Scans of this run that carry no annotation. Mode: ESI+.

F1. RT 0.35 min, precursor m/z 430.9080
100.0488, 3 | 102.0893, 20 | 103.0861, 4 | 115.0412, 19 | 123.1159, 7 | 126.0596, 5 | 133.0598, 4 | 147.0711, 5 | 158.9620, 100 | 160.0732, 6
161.0662, 3 | 162.0596, 4 | 181.0118, 16 | 182.0125, 6 | 188.9733, 5 | 192.0969, 4 | 202.9921, 3 | 204.9324, 7 | 213.9335, 3 | 216.1267, 16
217.9262, 5 | 244.9773, 3 | 256.1701, 4 | 272.2045, 3 | 277.1248, 5 | 284.1099, 4 | 318.9788, 4 | 365.1110, 5

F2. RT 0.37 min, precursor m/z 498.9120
102.0893, 24 | 116.1080, 14 | 123.0704, 9 | 140.0044, 9 | 142.0771, 11 | 156.0271, 9 | 158.9645, 100 | 171.1062, 9 | 172.1221, 18 | 181.0091, 17
183.0214, 9 | 187.0263, 11 | 191.9835, 12 | 194.0814, 12 | 210.0607, 11 | 215.9523, 9 | 220.1701, 18 | 221.1427, 21 | 226.9585, 11 | 228.1221, 10
229.0068, 9 | 249.1679, 10 | 305.1650, 10 | 316.1712, 13 | 341.1603, 9 | 354.2500, 10 | 484.1577, 9 | 497.2471, 11

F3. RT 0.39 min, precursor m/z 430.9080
100.0406, 7 | 102.0913, 46 | 103.0965, 3 | 105.0754, 6 | 115.0412, 50 | 116.0375, 6 | 120.9438, 9 | 123.1181, 30 | 124.1191, 4 | 128.1078, 6
131.0682, 6 | 133.0881, 12 | 138.0911, 4 | 148.1325, 4 | 149.0279, 9 | 157.0946, 4 | 159.0652, 100 | 160.0654, 8 | 162.9151, 7 | 180.9265, 4
199.1046, 3 | 216.1267, 78 | 217.1265, 11 | 218.1377, 5 | 242.1322, 5 | 244.1902, 3 | 275.2410, 4 | 357.2524, 4

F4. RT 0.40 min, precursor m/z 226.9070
100.1061, 16 | 100.9534, 12 | 104.8930, 8 | 105.9391, 13 | 110.0598, 100 | 111.0688, 20 | 115.0588, 13 | 120.0813, 16 | 122.0986, 8 | 123.0092, 9
124.0712, 11 | 125.0783, 7 | 128.0615, 10 | 131.0729, 8 | 132.0821, 9 | 137.0855, 17 | 138.0959, 7 | 138.9605, 7 | 141.9528, 7 | 143.9661, 8
153.0790, 7 | 156.0858, 7 | 159.0755, 11 | 180.1018, 8 | 182.0953, 9 | 184.1081, 7 | 192.9998, 9 | 193.1049, 8

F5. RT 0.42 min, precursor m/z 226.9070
100.1102, 3 | 100.9328, 9 | 102.8930, 6 | 105.0691, 3 | 108.0768, 5 | 110.0598, 100 | 111.0645, 15 | 112.0760, 5 | 113.0789, 3 | 118.0674, 3
120.9573, 6 | 122.0986, 3 | 122.9479, 3 | 124.0758, 21 | 125.0760, 4 | 128.0638, 3 | 129.0661, 4 | 130.0769, 3 | 132.0844, 4 | 136.0788, 3
137.0831, 6 | 138.9581, 4 | 141.0692, 5 | 150.0863, 5 | 152.1488, 6 | 167.0781, 3 | 174.9278, 3 | 179.0845, 3

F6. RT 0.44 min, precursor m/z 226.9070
100.9307, 5 | 102.8992, 5 | 104.0460, 5 | 108.0790, 5 | 109.0981, 5 | 110.0598, 100 | 111.0667, 24 | 112.0695, 10 | 113.0028, 5 | 120.0835, 8
120.9550, 10 | 122.0579, 6 | 123.0591, 5 | 124.0735, 16 | 128.0638, 7 | 129.0730, 8 | 130.0839, 5 | 130.9581, 6 | 138.9605, 8 | 139.0908, 6
140.9575, 5 | 141.0668, 6 | 153.0714, 5 | 169.0729, 10 | 170.0587, 7 | 171.1330, 5 | 180.1430, 7 | 213.1650, 5

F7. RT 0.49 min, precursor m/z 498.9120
103.0715, 6 | 105.0628, 7 | 120.0521, 6 | 138.9918, 6 | 145.0533, 8 | 146.0975, 7 | 149.0279, 100 | 150.0287, 33 | 159.0626, 7 | 160.0758, 6
161.0584, 8 | 169.0968, 13 | 171.1009, 7 | 193.0509, 45 | 194.0558, 24 | 202.1185, 11 | 203.1496, 7 | 207.0585, 11 | 216.1327, 6 | 233.0091, 8
238.0078, 6 | 251.0966, 12 | 256.8648, 6 | 273.0762, 9 | 291.0947, 7 | 371.8192, 11 | 433.0947, 11 | 461.2627, 6

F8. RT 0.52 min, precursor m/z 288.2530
100.9246, 5 | 102.0893, 12 | 103.0529, 8 | 105.0712, 6 | 106.0845, 100 | 116.0573, 8 | 116.9717, 5 | 121.0698, 8 | 124.0689, 7 | 129.0638, 12
131.0963, 7 | 132.0868, 8 | 136.0860, 5 | 138.9749, 5 | 144.9252, 16 | 153.0182, 6 | 158.9207, 6 | 159.9256, 7 | 160.9104, 16 | 176.1477, 5
180.9210, 9 | 184.9196, 5 | 189.9195, 10 | 197.9112, 5 | 203.0796, 6 | 205.0848, 6 | 232.8311, 5 | 256.1373, 6

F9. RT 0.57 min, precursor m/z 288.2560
102.0955, 37 | 105.0439, 9 | 106.0845, 100 | 111.8962, 19 | 116.0551, 13 | 121.1036, 14 | 122.0760, 9 | 127.0563, 9 | 127.9157, 10 | 128.0638, 11
129.0730, 13 | 130.0629, 16 | 131.0893, 10 | 141.9235, 14 | 144.9153, 25 | 151.0730, 13 | 156.0986, 10 | 158.8820, 17 | 159.0781, 13 | 160.0835, 14
160.9312, 26 | 164.9900, 11 | 182.9162, 11 | 187.1550, 13 | 188.9030, 10 | 202.0778, 10 | 218.9453, 10 | 250.1443, 13

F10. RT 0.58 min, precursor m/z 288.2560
100.9246, 14 | 102.0893, 29 | 105.0691, 21 | 106.0845, 100 | 107.0519, 25 | 112.0760, 16 | 112.9136, 19 | 121.0586, 13 | 123.0841, 17 | 133.0621, 13
144.9129, 14 | 147.0885, 13 | 147.9035, 34 | 151.0680, 14 | 155.9146, 11 | 160.9026, 19 | 161.0636, 11 | 161.9138, 11 | 162.9099, 14 | 172.1006, 13
174.1088, 14 | 179.1037, 20 | 200.9277, 17 | 206.9320, 14 | 207.1321, 15 | 211.0761, 11 | 230.1880, 22 | 270.2871, 14

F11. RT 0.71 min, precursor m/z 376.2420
107.0561, 4 | 108.0449, 7 | 124.0872, 7 | 125.0715, 69 | 126.0550, 42 | 127.0494, 3 | 134.0718, 6 | 135.0568, 6 | 136.0406, 3 | 174.0926, 4
176.0988, 3 | 191.1169, 29 | 192.1026, 4 | 208.1434, 25 | 209.1305, 93 | 210.1289, 10 | 218.1256, 59 | 219.1118, 25 | 220.1094, 3 | 245.1247, 3
260.1512, 15 | 274.1931, 3 | 275.1731, 100 | 276.1787, 15 | 292.2024, 52 | 293.1860, 16 | 302.1878, 70 | 303.1881, 11

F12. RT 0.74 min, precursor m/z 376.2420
107.0625, 3 | 108.0471, 3 | 124.0849, 5 | 125.0692, 49 | 126.0550, 38 | 134.0718, 3 | 135.0568, 2 | 176.0988, 2 | 191.1141, 20 | 192.0997, 3
208.1434, 20 | 209.1276, 100 | 210.1348, 8 | 218.1286, 61 | 219.1149, 20 | 220.1124, 3 | 260.1545, 9 | 261.1620, 2 | 274.1931, 3 | 275.1765, 96
276.1787, 9 | 292.1989, 58 | 293.1930, 21 | 294.1923, 3 | 302.1878, 97 | 303.1916, 10

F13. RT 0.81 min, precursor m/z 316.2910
102.0975, 9 | 105.0691, 10 | 106.0845, 100 | 107.0900, 9 | 111.9850, 16 | 112.9897, 9 | 113.9662, 11 | 117.0735, 9 | 127.8810, 9 | 128.0523, 11
129.0638, 15 | 130.0769, 9 | 133.1046, 16 | 148.0180, 10 | 148.9430, 14 | 153.0688, 9 | 162.8342, 9 | 167.0331, 9 | 170.1014, 10 | 173.0521, 9
190.9416, 9 | 191.9409, 12 | 192.9259, 10 | 200.9277, 12 | 212.9291, 9 | 218.0893, 15 | 259.1324, 15 | 271.1826, 13

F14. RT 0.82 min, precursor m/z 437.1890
105.0376, 96 | 121.1059, 69 | 131.0495, 62 | 138.0815, 77 | 142.1039, 65 | 161.0921, 77 | 169.0995, 65 | 170.1120, 96 | 182.9799, 88 | 194.1156, 85
207.1174, 62 | 209.0033, 77 | 215.0422, 88 | 229.8653, 65 | 234.1974, 65 | 249.8369, 81 | 259.1226, 69 | 261.8668, 62 | 272.8902, 96 | 273.8544, 69
278.9432, 62 | 281.0694, 88 | 288.9691, 69 | 295.3129, 65 | 303.1168, 85 | 308.8504, 62 | 343.7274, 65 | 365.1696, 100

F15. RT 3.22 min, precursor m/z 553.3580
105.0691, 100 | 119.0856, 76 | 121.1036, 83 | 131.0869, 43 | 133.0999, 89 | 143.0861, 70 | 145.1001, 62 | 149.0629, 39 | 155.0854, 49 | 156.0884, 38
157.0997, 87 | 169.0995, 97 | 171.1169, 77 | 181.1027, 72 | 182.1063, 34 | 183.1211, 47 | 193.0992, 48 | 195.1175, 67 | 196.1248, 88 | 197.1319, 59
207.1174, 41 | 208.1228, 33 | 209.1276, 44 | 211.1504, 80 | 221.1305, 39 | 223.1493, 35 | 225.1650, 35 | 235.1503, 39

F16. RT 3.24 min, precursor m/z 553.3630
105.0691, 88 | 119.0856, 74 | 121.1013, 79 | 129.0707, 28 | 131.0846, 37 | 133.0999, 84 | 143.0837, 64 | 145.1001, 53 | 155.0879, 36 | 156.0935, 32
157.0997, 100 | 169.0995, 79 | 171.1169, 62 | 181.1027, 68 | 182.1063, 36 | 183.1155, 59 | 193.0992, 43 | 195.1146, 57 | 196.1220, 89 | 197.1319, 54
207.1174, 46 | 208.1257, 32 | 209.1305, 46 | 211.1474, 89 | 221.1305, 35 | 223.1463, 32 | 225.1619, 30 | 237.1626, 28

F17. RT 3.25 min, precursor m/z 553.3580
105.0691, 97 | 119.0834, 91 | 121.0991, 89 | 129.0707, 31 | 131.0846, 44 | 133.0999, 87 | 143.0861, 72 | 145.1001, 58 | 155.0854, 43 | 156.0909, 32
157.0997, 99 | 169.0995, 94 | 171.1169, 79 | 181.0999, 82 | 182.1091, 36 | 183.1155, 60 | 193.0992, 49 | 195.1175, 61 | 196.1248, 100 | 197.1290, 58
207.1145, 49 | 208.1228, 38 | 209.1305, 46 | 211.1474, 98 | 221.1305, 40 | 225.1619, 35 | 235.1471, 33 | 237.1626, 33

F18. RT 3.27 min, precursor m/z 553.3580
105.0691, 89 | 107.0836, 29 | 119.0834, 78 | 121.0991, 84 | 131.0846, 46 | 133.0999, 84 | 143.0837, 70 | 145.1001, 54 | 155.0854, 39 | 156.0909, 32
157.0997, 92 | 169.0995, 74 | 171.1169, 65 | 181.0999, 70 | 182.1063, 30 | 183.1155, 56 | 193.0992, 40 | 195.1175, 56 | 196.1248, 88 | 197.1319, 58
207.1174, 49 | 208.1257, 30 | 209.1305, 51 | 211.1474, 100 | 221.1305, 35 | 225.1619, 37 | 235.1471, 33 | 237.1626, 34

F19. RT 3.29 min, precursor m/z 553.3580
105.0670, 86 | 119.0856, 83 | 121.0991, 85 | 131.0846, 47 | 133.0999, 89 | 143.0837, 67 | 145.1026, 56 | 149.0603, 39 | 155.0828, 40 | 156.0909, 38
157.0997, 90 | 169.0995, 87 | 171.1142, 67 | 181.1027, 60 | 182.1091, 31 | 183.1183, 54 | 193.1021, 43 | 195.1175, 56 | 196.1248, 84 | 197.1319, 60
207.1145, 56 | 208.1228, 45 | 209.1305, 45 | 211.1474, 100 | 221.1366, 36 | 223.1463, 33 | 225.1619, 39 | 237.1658, 40

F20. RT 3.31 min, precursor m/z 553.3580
105.0670, 78 | 119.0834, 76 | 121.1036, 93 | 129.0707, 35 | 131.0846, 57 | 133.1022, 100 | 143.0837, 57 | 145.1001, 49 | 155.0854, 49 | 157.0997, 61
159.1168, 35 | 169.0995, 80 | 171.1142, 56 | 173.1329, 37 | 179.0845, 39 | 181.0972, 56 | 183.1155, 58 | 194.1042, 36 | 195.1175, 64 | 196.1220, 78
197.1319, 70 | 207.1174, 50 | 209.1305, 39 | 211.1444, 74 | 221.1275, 36 | 225.1650, 46 | 237.1658, 36 | 247.1534, 35

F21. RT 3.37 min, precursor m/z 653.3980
121.1081, 34 | 169.1021, 22 | 180.0881, 21 | 209.1276, 19 | 212.1625, 19 | 218.1105, 30 | 219.1149, 23 | 227.1096, 18 | 231.1140, 24 | 271.1490, 27
282.2059, 18 | 299.1862, 18 | 350.1912, 20 | 355.2096, 18 | 403.1682, 19 | 417.2198, 19 | 474.2503, 24 | 521.2647, 20 | 531.3378, 36 | 545.2753, 21
557.3141, 26 | 575.3148, 100 | 576.3065, 44 | 577.3188, 21 | 593.3173, 54 | 594.3245, 19 | 623.4183, 19 | 635.3475, 45

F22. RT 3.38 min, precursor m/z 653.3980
109.0960, 16 | 119.0923, 15 | 121.1081, 24 | 143.0837, 21 | 145.1050, 16 | 167.0834, 17 | 179.0818, 33 | 203.0825, 24 | 209.1305, 21 | 259.1522, 15
283.2794, 18 | 299.1685, 16 | 315.2187, 15 | 340.1747, 17 | 367.1782, 17 | 420.2092, 17 | 531.3425, 17 | 532.3334, 19 | 557.3093, 40 | 561.2820, 16
575.3049, 100 | 576.3163, 50 | 577.3336, 16 | 591.3503, 19 | 593.3272, 29 | 609.3727, 16 | 635.3268, 68 | 636.3278, 28

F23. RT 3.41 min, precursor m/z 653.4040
107.0836, 16 | 109.1045, 15 | 158.1092, 15 | 159.1194, 14 | 169.0941, 14 | 171.1276, 19 | 223.1463, 18 | 241.1050, 16 | 271.1456, 29 | 282.1440, 18
286.1275, 21 | 309.1669, 15 | 337.2000, 16 | 351.1299, 16 | 499.3206, 19 | 501.2611, 18 | 531.3095, 28 | 532.3193, 16 | 549.3344, 15 | 557.2949, 26
558.3000, 17 | 561.2917, 17 | 575.3049, 100 | 576.3065, 41 | 593.3223, 20 | 594.3294, 43 | 635.3527, 39 | 636.3381, 18

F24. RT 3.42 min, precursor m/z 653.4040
119.0834, 17 | 121.1059, 18 | 147.1232, 25 | 149.0953, 14 | 169.0995, 16 | 179.0790, 23 | 181.1027, 27 | 217.0994, 14 | 227.1342, 17 | 244.1230, 22
245.1407, 20 | 257.1403, 16 | 298.1643, 20 | 313.1986, 25 | 332.1692, 18 | 381.2325, 16 | 382.1919, 17 | 531.3095, 18 | 532.3193, 17 | 557.3045, 45
558.3193, 18 | 575.3049, 100 | 576.3212, 40 | 577.3188, 27 | 593.3522, 41 | 619.4755, 15 | 635.3268, 36 | 636.3639, 18

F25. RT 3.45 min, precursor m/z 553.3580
105.0691, 58 | 119.0834, 47 | 121.0653, 81 | 125.0623, 30 | 129.0661, 32 | 131.0846, 35 | 133.0999, 56 | 143.0788, 41 | 145.1001, 52 | 149.0554, 34
157.1023, 65 | 159.1194, 47 | 169.1021, 74 | 170.1120, 43 | 171.1196, 49 | 181.0999, 69 | 182.1036, 32 | 183.1155, 43 | 193.1021, 40 | 195.1204, 48
196.1277, 100 | 197.1261, 50 | 208.1257, 30 | 211.1474, 73 | 221.1305, 34 | 233.1278, 32 | 263.1464, 34 | 319.2054, 34

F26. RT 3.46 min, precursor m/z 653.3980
105.0733, 37 | 119.0811, 20 | 121.0991, 26 | 133.1070, 14 | 149.0603, 17 | 161.0584, 17 | 169.0995, 21 | 183.1238, 17 | 243.1171, 18 | 245.1343, 24
257.1338, 29 | 269.1413, 15 | 297.1723, 15 | 365.2088, 21 | 531.3331, 34 | 532.3193, 20 | 549.3392, 16 | 557.2949, 20 | 561.3111, 15 | 562.3102, 18
575.3049, 100 | 576.3114, 28 | 577.3384, 18 | 593.3173, 45 | 609.3425, 16 | 623.4285, 16 | 635.3320, 50 | 636.3639, 18

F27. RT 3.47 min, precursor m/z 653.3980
147.1133, 24 | 175.0875, 30 | 197.1405, 20 | 207.1292, 22 | 218.0984, 21 | 221.1305, 41 | 233.1246, 26 | 245.1375, 22 | 298.1501, 22 | 300.1957, 20
314.1661, 21 | 347.2529, 24 | 405.2126, 36 | 433.2310, 24 | 465.1864, 22 | 517.3248, 22 | 531.3237, 44 | 532.3428, 30 | 545.2704, 24 | 549.3392, 25
557.3190, 32 | 559.2963, 24 | 575.3245, 100 | 576.3016, 56 | 577.3139, 24 | 593.3322, 62 | 610.3631, 26 | 635.3423, 53

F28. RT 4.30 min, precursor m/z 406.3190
111.1249, 11 | 112.0738, 100 | 113.0833, 9 | 119.0878, 22 | 124.0781, 28 | 127.0678, 20 | 128.0662, 13 | 137.1167, 9 | 137.9733, 12 | 139.0618, 9
140.0746, 21 | 143.0959, 11 | 147.0835, 19 | 148.0280, 12 | 159.1142, 19 | 160.0809, 9 | 178.0401, 12 | 192.9060, 9 | 198.1847, 10 | 201.0408, 17
218.0803, 10 | 230.1104, 10 | 233.1059, 14 | 287.1009, 10 | 290.1215, 13 | 298.1678, 15 | 306.1380, 9 | 321.1605, 10

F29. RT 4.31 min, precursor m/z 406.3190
101.0562, 11 | 105.0670, 7 | 109.1003, 12 | 112.0760, 100 | 113.0702, 8 | 116.0551, 7 | 124.0758, 15 | 128.0662, 6 | 131.0682, 7 | 136.1051, 12
140.0722, 14 | 141.0668, 10 | 147.1207, 10 | 149.0678, 6 | 238.1499, 9 | 249.1195, 6 | 253.0750, 9 | 256.8582, 10 | 259.1720, 7 | 279.0867, 16
284.0582, 6 | 295.1617, 7 | 311.1849, 11 | 317.1761, 8 | 333.1768, 7 | 335.2678, 7 | 361.3246, 8 | 388.3646, 7

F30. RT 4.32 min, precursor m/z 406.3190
105.0712, 9 | 109.1003, 16 | 112.0716, 100 | 113.0767, 10 | 116.0551, 11 | 119.0945, 22 | 122.1122, 10 | 124.0803, 16 | 127.0748, 12 | 129.0754, 10
131.0916, 12 | 149.1328, 9 | 150.0337, 12 | 185.1228, 9 | 191.1396, 17 | 193.1078, 17 | 201.0350, 13 | 216.0695, 9 | 232.9778, 9 | 235.1220, 21
258.8822, 22 | 271.1456, 14 | 274.7965, 10 | 280.0994, 9 | 295.2074, 11 | 298.0866, 12 | 347.1767, 13 | 376.1836, 10

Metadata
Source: Gambierdiscus balechii
Strain: Gtox112513
Method: DDA UPLC-HRMS/MS
Material: dinoflagellate cell extract
Title: Global mass spectrometric analysis reveals chemical diversity of secondary metabolites and 44-methylgambierone production in Philippine Gambierdiscus strains
Keywords: maitotoxin, marine toxins, ciguatoxin, ciguatera poisoning, dinoflagellates, secondary metabolites
